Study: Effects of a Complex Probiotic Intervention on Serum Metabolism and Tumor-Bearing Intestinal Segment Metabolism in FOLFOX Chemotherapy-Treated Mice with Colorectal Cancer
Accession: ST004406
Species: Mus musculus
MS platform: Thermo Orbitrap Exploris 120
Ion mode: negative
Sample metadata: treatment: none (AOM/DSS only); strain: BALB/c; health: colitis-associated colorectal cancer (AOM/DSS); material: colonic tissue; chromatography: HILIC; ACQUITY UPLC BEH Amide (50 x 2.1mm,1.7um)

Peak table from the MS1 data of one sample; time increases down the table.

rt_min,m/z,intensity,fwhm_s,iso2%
2.93,301.979,1.8e5,6,-
2.93,463.008,1.6e5,5,-
2.93,383.980,1.6e5,5,-
2.93,478.983,1.5e5,6,-
2.93,223.019,1.4e5,6,-
2.93,456.992,1.4e5,5,-
2.93,361.988,1.2e5,6,-
2.93,368.005,1.0e5,5,-
2.93,425.039,1.0e5,4,-
2.93,399.955,9.7e4,6,-
2.93,481.958,9.5e4,6,-
2.93,235.953,9.4e4,7,-
2.93,447.033,8.7e4,4,-
2.93,465.983,8.4e4,4,-
2.93,538.993,8.2e4,6,-
2.96,244.129,6.2e5,3,-
2.96,111.020,6.0e5,4,-
2.96,247.093,5.8e5,3,-
2.96,238.050,1.4e5,3,-
2.96,173.093,1.3e5,3,-
2.96,243.061,9.8e4,3,-
2.97,256.067,7.9e5,3,-
2.97,143.991,4.8e5,7,-
2.97,272.044,2.5e5,3,-
2.97,128.071,2.5e5,3,-
2.97,224.067,2.4e5,7,-
2.97,315.080,2.2e5,6,-
2.97,236.052,2.0e5,8,-
2.97,443.114,1.9e5,6,-
2.97,354.045,1.6e5,3,-
2.97,215.128,1.6e5,3,-
2.97,283.077,1.5e5,9,-
2.97,270.083,1.5e5,4,-
2.97,262.954,1.3e5,6,-
2.97,196.059,1.1e5,3,-
2.97,288.119,1.1e5,2,-
2.97,352.056,1.0e5,6,-
2.97,166.983,8.4e4,8,-
2.97,173.104,8.0e4,10,-
2.98,344.037,1.5e5,7,-
